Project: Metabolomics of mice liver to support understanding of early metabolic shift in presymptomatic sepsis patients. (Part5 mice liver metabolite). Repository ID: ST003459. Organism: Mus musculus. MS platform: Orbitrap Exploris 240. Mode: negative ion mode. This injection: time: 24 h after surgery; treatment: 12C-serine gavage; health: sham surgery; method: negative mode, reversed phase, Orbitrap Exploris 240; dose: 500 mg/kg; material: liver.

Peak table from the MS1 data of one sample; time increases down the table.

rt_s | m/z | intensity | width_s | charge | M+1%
282 | 134.988 | 8.6e4 | 40 | - | -
282 | 332.146 | 6.5e4 | 4 | - | -
282 | 656.715 | 5.4e4 | 22 | 1 | 27
283 | 580.274 | 2.9e5 | 3 | 1 | 27
283 | 336.859 | 2.5e5 | 25 | 1 | 10
283 | 180.900 | 2.2e5 | 24 | - | -
283 | 263.071 | 7.0e4 | 3 | - | -
283 | 247.962 | 5.4e4 | 4 | - | -
283 | 155.874 | 3.1e5 | 18 | - | -
283 | 258.182 | 3.1e5 | 3 | 1 | 13
283 | 229.874 | 2.4e5 | 24 | - | -
283 | 157.872 | 1.9e5 | 14 | - | -
283 | 187.873 | 8.9e4 | 22 | - | -
283 | 257.914 | 8.7e4 | 24 | - | -
283 | 159.869 | 5.3e4 | 24 | - | -
284 | 304.151 | 1.6e5 | 3 | - | -
284 | 128.878 | 1.4e5 | 24 | - | -
284 | 201.088 | 9.9e4 | 3 | - | -
284 | 189.858 | 9.8e4 | 23 | - | -
284 | 193.877 | 6.8e4 | 23 | - | -
285 | 249.091 | 3.0e5 | 3 | - | -
285 | 170.871 | 2.0e5 | 23 | - | -
285 | 185.845 | 9.7e4 | 17 | - | -
285 | 231.871 | 9.1e4 | 24 | - | -
285 | 187.109 | 3.1e5 | 3 | - | -
285 | 126.881 | 2.3e5 | 23 | - | -
285 | 136.910 | 2.1e5 | 24 | - | -
285 | 331.060 | 1.6e5 | 3 | - | -
285 | 183.848 | 1.4e5 | 15 | - | -
285 | 187.861 | 1.4e5 | 16 | - | -
285 | 333.060 | 9.7e4 | 3 | - | -
285 | 330.052 | 8.2e4 | 2 | - | -
285 | 248.887 | 8.0e4 | 23 | - | -
285 | 359.994 | 7.9e4 | 2 | - | -
285 | 172.830 | 6.8e4 | 24 | - | -
285 | 240.855 | 6.5e4 | 16 | - | -
285 | 337.980 | 5.7e4 | 3 | - | -
285 | 92.920 | 5.0e4 | 24 | - | -
285 | 328.828 | 4.6e4 | 23 | - | -
286 | 239.903 | 1.7e5 | 25 | - | -
286 | 238.858 | 1.2e5 | 15 | - | -
286 | 316.151 | 5.8e4 | 4 | - | -
287 | 172.868 | 1.3e5 | 24 | - | -
287 | 149.887 | 6.1e4 | 23 | - | -
287 | 210.885 | 4.9e4 | 17 | - | -
287 | 298.070 | 3.7e5 | 3 | - | -
288 | 301.131 | 2.5e5 | 3 | 1 | 25
288 | 231.099 | 1.1e5 | 3 | - | -
288 | 274.141 | 5.7e4 | 3 | - | -
289 | 461.909 | 1.5e5 | 3 | - | -
289 | 436.969 | 1.0e5 | 3 | - | -
289 | 463.906 | 8.3e4 | 3 | - | -
289 | 481.967 | 7.3e4 | 3 | - | -
289 | 471.938 | 6.1e4 | 3 | - | -
289 | 426.940 | 5.4e4 | 3 | - | -
289 | 499.883 | 5.3e4 | 3 | - | -
289 | 497.886 | 5.0e4 | 3 | - | -
290 | 153.900 | 6.8e4 | 23 | - | -
291 | 453.786 | 5.2e4 | 25 | - | -
291 | 199.805 | 4.8e4 | 23 | - | -
292 | 309.109 | 1.8e5 | 3 | - | -
292 | 277.086 | 1.2e5 | 4 | - | -
292 | 384.098 | 1.0e5 | 2 | - | -
292 | 236.079 | 7.5e4 | 3 | - | -
292 | 228.846 | 6.2e4 | 12 | - | -
292 | 275.918 | 5.1e4 | 15 | - | -
292 | 465.787 | 8.4e4 | 25 | 1 | 39
293 | 179.021 | 8.0e4 | 3 | - | -
293 | 345.178 | 8.0e4 | 5 | - | -
293 | 189.870 | 5.8e4 | 14 | - | -
293 | 540.009 | 5.0e4 | 4 | - | -
293 | 479.092 | 4.8e4 | 4 | - | -
294 | 207.837 | 3.5e5 | 21 | - | -
294 | 376.067 | 1.5e5 | 3 | - | -
294 | 163.847 | 1.4e5 | 14 | - | -
294 | 161.850 | 1.3e5 | 20 | - | -
294 | 199.899 | 9.4e4 | 23 | - | -
294 | 529.981 | 6.5e4 | 4 | - | -
294 | 213.873 | 6.2e4 | 20 | - | -
294 | 201.889 | 5.8e4 | 14 | - | -
294 | 197.902 | 2.9e5 | 23 | - | -
294 | 100.934 | 2.6e5 | 5 | - | -
294 | 209.834 | 1.3e5 | 10 | - | -
294 | 219.863 | 1.3e5 | 21 | - | -
294 | 123.902 | 1.2e5 | 24 | - | -
294 | 238.875 | 1.1e5 | 20 | - | -
294 | 129.867 | 1.1e5 | 21 | - | -
294 | 197.808 | 1.0e5 | 21 | - | -
294 | 257.819 | 1.0e5 | 23 | - | -
294 | 303.913 | 9.3e4 | 15 | - | -
294 | 167.928 | 9.0e4 | 17 | - | -
294 | 223.902 | 8.8e4 | 23 | - | -
294 | 143.935 | 8.6e4 | 24 | - | -
294 | 133.907 | 7.9e4 | 10 | - | -
294 | 123.878 | 6.5e4 | 19 | - | -
294 | 252.916 | 6.1e4 | 17 | - | -
294 | 119.908 | 5.8e4 | 3 | - | -
294 | 302.172 | 5.7e4 | 3 | - | -
294 | 213.915 | 5.6e4 | 21 | - | -
294 | 265.890 | 5.3e4 | 14 | - | -
